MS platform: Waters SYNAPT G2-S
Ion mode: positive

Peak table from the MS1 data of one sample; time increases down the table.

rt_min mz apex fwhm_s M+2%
9.47 361.206 4.7e2 11 -
9.49 541.173 8.6e2 14 -
9.49 304.160 7.4e2 7 -
9.49 303.064 5.3e2 4 -
9.51 273.119 1.1e3 5 -
9.51 248.113 9.2e2 13 -
9.51 177.040 7.7e2 5 -
9.51 142.050 5.9e2 5 -
9.51 255.106 5.0e2 10 -
9.52 273.145 1.1e3 11 -
9.52 241.117 5.2e2 7 -
9.52 135.030 4.9e2 12 -
9.54 186.022 1.4e3 21 -
9.54 210.112 1.0e3 16 -
9.54 280.189 4.8e2 6 -
9.54 362.997 4.7e2 9 -
9.54 177.038 4.6e2 17 -
9.56 180.088 1.7e3 5 -
9.56 137.046 1.5e3 5 -
9.56 289.048 1.1e3 6 -
9.56 749.280 4.9e2 8 -
9.56 271.039 4.7e2 9 -
9.56 331.148 4.6e2 11 -
9.58 249.145 1.5e3 14 -
9.58 243.043 1.3e3 8 -
9.58 156.065 9.7e2 35 -
9.58 170.081 7.4e2 20 -
9.58 307.059 6.4e2 7 -
9.58 336.894 6.0e2 9 -
9.58 182.987 6.0e2 10 -
9.58 158.951 5.1e2 24 -
9.59 280.964 1.9e3 8 -
9.59 416.859 1.2e3 6 -
9.59 234.908 9.8e2 9 -
9.59 332.885 9.1e2 11 -
9.59 470.150 8.1e2 9 -
9.59 316.906 7.5e2 8 -
9.59 268.299 5.7e2 40 -
9.59 355.067 5.3e2 7 -
9.59 302.946 4.9e2 5 -
9.61 290.087 2.3e3 5 -
9.61 308.098 1.5e3 10 -
9.61 688.171 1.2e3 4 -
9.61 277.139 1.2e3 4 -
9.61 672.195 8.2e2 14 -
9.61 213.124 7.6e2 11 -
9.61 259.129 6.6e2 6 -
9.61 197.045 5.8e2 5 -
9.61 167.034 4.7e2 4 -
9.61 483.121 4.6e2 5 -
9.63 819.289 1.2e3 6 -
9.63 204.087 6.5e2 11 -
9.63 249.083 5.9e2 5 -
9.63 128.034 5.0e2 7 -
9.64 283.139 8.3e2 6 -
9.64 398.067 8.3e2 10 -
9.64 314.036 6.6e2 8 -
9.64 146.045 6.1e2 5 -
9.64 698.261 5.6e2 6 -
9.66 495.097 9.9e2 5 -
9.66 270.010 9.6e2 4 -
9.66 313.015 7.9e2 7 -
9.66 319.066 6.4e2 7 -
9.66 143.033 5.6e2 11 -
9.68 238.038 1.8e3 10 -
9.68 327.030 7.3e2 6 -
9.68 202.017 6.0e2 10 -
9.71 758.220 2.5e3 64 -
9.71 394.073 1.1e3 5 -
9.71 386.986 1.0e3 6 -
9.71 278.086 6.6e2 13 -
9.71 687.199 6.2e2 20 -
9.71 408.923 6.2e2 8 -
9.71 305.146 5.4e2 19 -
9.72 684.201 2.6e3 22 -
9.72 832.238 2.0e3 24 -
9.72 296.097 1.7e3 13 18
9.72 610.184 1.1e3 29 -
9.72 189.135 7.1e2 25 -
9.72 310.948 6.4e2 9 -
9.72 762.217 5.5e2 22 -
9.74 199.107 1.5e3 10 -
9.74 147.113 1.2e3 10 -
9.74 244.129 7.1e2 5 -
9.74 472.163 5.7e2 8 -
9.74 216.135 5.5e2 9 -
9.74 276.149 5.4e2 12 -
9.76 205.154 2.3e3 12 -
9.76 534.098 2.1e3 5 -
9.76 686.199 1.3e3 42 -
9.76 335.155 1.1e3 8 -
9.76 250.038 1.1e3 19 -
9.76 221.012 7.0e2 10 -
9.76 284.122 6.3e2 10 -
9.76 204.033 5.1e2 19 -
9.76 279.154 4.9e2 10 -
9.78 341.046 2.5e3 5 11
9.78 760.219 1.6e3 55 -
9.78 833.240 1.4e3 89 -
9.78 834.238 1.4e3 22 -
